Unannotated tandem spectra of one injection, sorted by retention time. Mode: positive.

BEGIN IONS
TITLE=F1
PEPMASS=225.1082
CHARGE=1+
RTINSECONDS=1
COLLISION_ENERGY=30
101.0089 15
101.9500 4
119.0191 58
124.0244 12
137.0293 18
142.0349 100
160.0455 24
161.0658 38
165.0504 6
179.0763 22
184.0823 4
END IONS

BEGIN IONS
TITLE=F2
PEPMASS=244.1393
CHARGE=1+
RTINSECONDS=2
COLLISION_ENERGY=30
60.0221 4
92.1026 9
101.0031 5
101.0085 25
101.9501 7
119.0191 98
119.9605 6
124.0246 7
137.0294 29
142.0349 82
143.0556 9
160.0450 22
161.0658 100
179.0394 7
179.0763 62
179.9775 5
184.0821 12
229.1029 5
231.9061 5
END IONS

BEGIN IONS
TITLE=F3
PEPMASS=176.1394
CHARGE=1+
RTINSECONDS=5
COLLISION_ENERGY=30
98.9757 42
108.9270 24
116.9720 100
116.9851 25
118.0863 55
152.9692 33
END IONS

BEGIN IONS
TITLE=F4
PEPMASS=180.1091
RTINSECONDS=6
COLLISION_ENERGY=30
59.0612 100
78.0436 16
92.1018 24
END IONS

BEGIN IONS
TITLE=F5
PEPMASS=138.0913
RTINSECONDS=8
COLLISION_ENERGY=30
92.1014 10
92.1064 10
138.0913 100
END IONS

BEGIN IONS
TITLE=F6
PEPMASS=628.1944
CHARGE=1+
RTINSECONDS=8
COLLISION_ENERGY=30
92.1026 100
150.0753 50
154.1190 48
179.9020 48
215.9316 49
225.1035 63
END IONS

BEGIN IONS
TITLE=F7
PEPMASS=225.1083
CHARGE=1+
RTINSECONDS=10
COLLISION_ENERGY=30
101.0089 16
119.0191 62
124.0242 12
137.0293 17
142.0349 100
160.0450 26
161.0656 35
165.0521 3
179.0767 19
END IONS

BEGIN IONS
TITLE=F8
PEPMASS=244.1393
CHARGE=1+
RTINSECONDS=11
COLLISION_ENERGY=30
92.1016 4
96.9657 3
101.0088 21
119.0191 85
124.0241 8
137.0293 27
142.0348 67
143.0558 4
160.0449 23
161.0453 4
161.0658 100
179.0399 5
179.0761 49
179.9784 4
184.0821 12
218.9393 3
223.2314 4
END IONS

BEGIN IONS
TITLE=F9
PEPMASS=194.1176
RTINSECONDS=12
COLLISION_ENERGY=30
54.9822 19
64.0711 19
64.0838 20
72.9343 21
81.9415 17
135.0442 38
146.8557 18
184.1454 18
194.1168 100
END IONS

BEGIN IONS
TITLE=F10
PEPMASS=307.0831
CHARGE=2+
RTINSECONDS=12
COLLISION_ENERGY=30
76.0222 4
76.0399 21
84.0450 100
92.1025 3
102.0554 4
130.0499 83
131.0450 8
140.0165 6
142.0498 5
162.0218 7
177.0326 31
179.0484 17
199.0713 6
209.0040 6
211.0204 8
231.0430 33
233.0589 3
235.0205 19
243.0433 10
245.0591 4
257.0765 8
267.0537 3
355.0724 12
END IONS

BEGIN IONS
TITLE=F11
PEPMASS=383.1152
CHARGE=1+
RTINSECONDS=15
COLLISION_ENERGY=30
203.0523 100
END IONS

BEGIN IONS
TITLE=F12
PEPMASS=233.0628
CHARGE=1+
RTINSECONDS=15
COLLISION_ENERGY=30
62.9824 1
80.9485 1
82.9454 2
85.0289 1
104.9922 1
112.8958 2
114.8933 5
116.8910 1
130.0859 1
233.0624 100
END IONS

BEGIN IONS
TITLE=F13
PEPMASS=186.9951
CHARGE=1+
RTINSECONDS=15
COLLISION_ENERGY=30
104.9926 100
END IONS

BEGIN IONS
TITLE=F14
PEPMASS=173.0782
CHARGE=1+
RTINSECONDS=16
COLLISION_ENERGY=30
96.9220 1
98.9195 1
112.8958 3
114.8934 3
173.0782 100
END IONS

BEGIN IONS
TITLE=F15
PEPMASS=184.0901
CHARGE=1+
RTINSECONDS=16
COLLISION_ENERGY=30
82.9454 5
113.1073 6
119.0189 5
124.9376 11
125.0210 100
142.9480 33
169.0662 5
184.0917 66
END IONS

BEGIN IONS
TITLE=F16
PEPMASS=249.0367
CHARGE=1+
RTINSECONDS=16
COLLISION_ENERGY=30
82.9455 100
98.9192 48
102.0773 11
104.9928 45
106.9969 44
112.8965 22
114.8936 31
167.0078 39
191.0406 57
191.0766 22
249.0352 35
END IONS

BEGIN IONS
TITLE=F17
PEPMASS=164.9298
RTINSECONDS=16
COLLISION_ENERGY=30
62.9825 23
82.9455 9
104.9926 17
164.9299 100
END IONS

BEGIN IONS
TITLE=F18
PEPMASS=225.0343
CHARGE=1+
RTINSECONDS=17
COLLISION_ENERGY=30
62.9825 5
82.9455 33
104.9926 100
116.9924 17
135.0028 9
164.9299 51
END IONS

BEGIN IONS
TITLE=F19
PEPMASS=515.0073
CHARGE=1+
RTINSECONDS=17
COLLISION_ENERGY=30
104.9926 85
112.8960 5
186.9951 100
268.9980 42
END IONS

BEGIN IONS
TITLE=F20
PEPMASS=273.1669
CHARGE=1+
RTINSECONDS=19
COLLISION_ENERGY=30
92.1027 1
96.9222 2
114.8931 1
191.0399 1
191.0767 2
273.1667 100
END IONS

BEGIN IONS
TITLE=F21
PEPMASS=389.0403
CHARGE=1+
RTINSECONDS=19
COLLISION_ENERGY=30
62.9826 4
82.9456 17
92.1024 8
96.9223 6
104.9926 100
116.9926 9
128.9533 3
135.0029 7
165.0125 3
186.9116 9
186.9952 37
196.8778 3
246.8685 5
246.9510 3
268.9984 10
288.8596 10
328.8521 4
END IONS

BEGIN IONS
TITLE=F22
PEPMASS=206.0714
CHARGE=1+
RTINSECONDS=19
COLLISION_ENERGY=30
62.9827 7
82.9456 10
104.9928 11
164.9300 100
206.0714 14
END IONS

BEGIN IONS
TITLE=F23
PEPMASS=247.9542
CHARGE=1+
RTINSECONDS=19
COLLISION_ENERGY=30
80.9485 5
82.9455 100
104.9926 65
105.9960 45
164.9299 21
207.0997 5
END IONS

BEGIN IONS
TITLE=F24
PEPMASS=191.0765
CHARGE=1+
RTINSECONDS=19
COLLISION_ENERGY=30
62.9826 4
75.8921 2
92.0991 5
92.1052 8
149.0231 7
173.0293 7
191.0766 100
END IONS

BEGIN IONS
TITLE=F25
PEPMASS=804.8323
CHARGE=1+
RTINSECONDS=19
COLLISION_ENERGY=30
71.0675 21
92.1041 35
96.9224 63
112.8959 100
114.8930 60
144.9272 35
209.8657 26
262.9254 30
276.9018 36
284.8874 26
742.9943 27
END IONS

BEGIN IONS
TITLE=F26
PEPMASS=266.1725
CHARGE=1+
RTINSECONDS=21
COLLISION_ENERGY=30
56.9201 8
69.0458 8
81.0236 8
82.9454 10
92.1051 10
104.9926 28
125.0215 11
164.9301 63
180.9040 11
197.1342 10
266.1711 100
END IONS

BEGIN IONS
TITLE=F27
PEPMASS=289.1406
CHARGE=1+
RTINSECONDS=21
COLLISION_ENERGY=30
62.9826 24
92.1023 16
104.9928 19
112.8958 30
150.9149 11
162.9768 15
164.9296 16
289.1384 100
END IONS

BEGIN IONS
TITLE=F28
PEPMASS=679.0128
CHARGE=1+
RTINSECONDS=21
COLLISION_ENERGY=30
92.1046 3
104.9927 41
112.8957 7
128.9536 7
186.9125 3
186.9951 83
268.9155 9
268.9980 100
350.9159 7
END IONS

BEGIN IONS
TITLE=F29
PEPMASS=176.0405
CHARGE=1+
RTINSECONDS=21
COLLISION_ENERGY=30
62.9825 9
86.9934 21
92.0046 7
92.1005 21
92.1066 14
116.0938 7
123.1645 7
132.0206 9
134.0189 100
135.0025 19
158.0301 15
176.0403 33
END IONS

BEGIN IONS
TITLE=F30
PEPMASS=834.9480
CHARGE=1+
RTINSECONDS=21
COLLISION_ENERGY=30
92.1018 81
202.9698 77
219.9939 63
258.3116 81
268.9973 100
375.3086 68
378.9472 68
406.7871 71
470.2934 74
END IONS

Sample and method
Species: Homo sapiens
Mass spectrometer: Thermo Q Exactive Orbitrap
Method: lipidomics, positive mode
Material: cultured CD34+-derived reticulocytes
Extract: MeOH:MeCN:H2O (5:3:2)
Project: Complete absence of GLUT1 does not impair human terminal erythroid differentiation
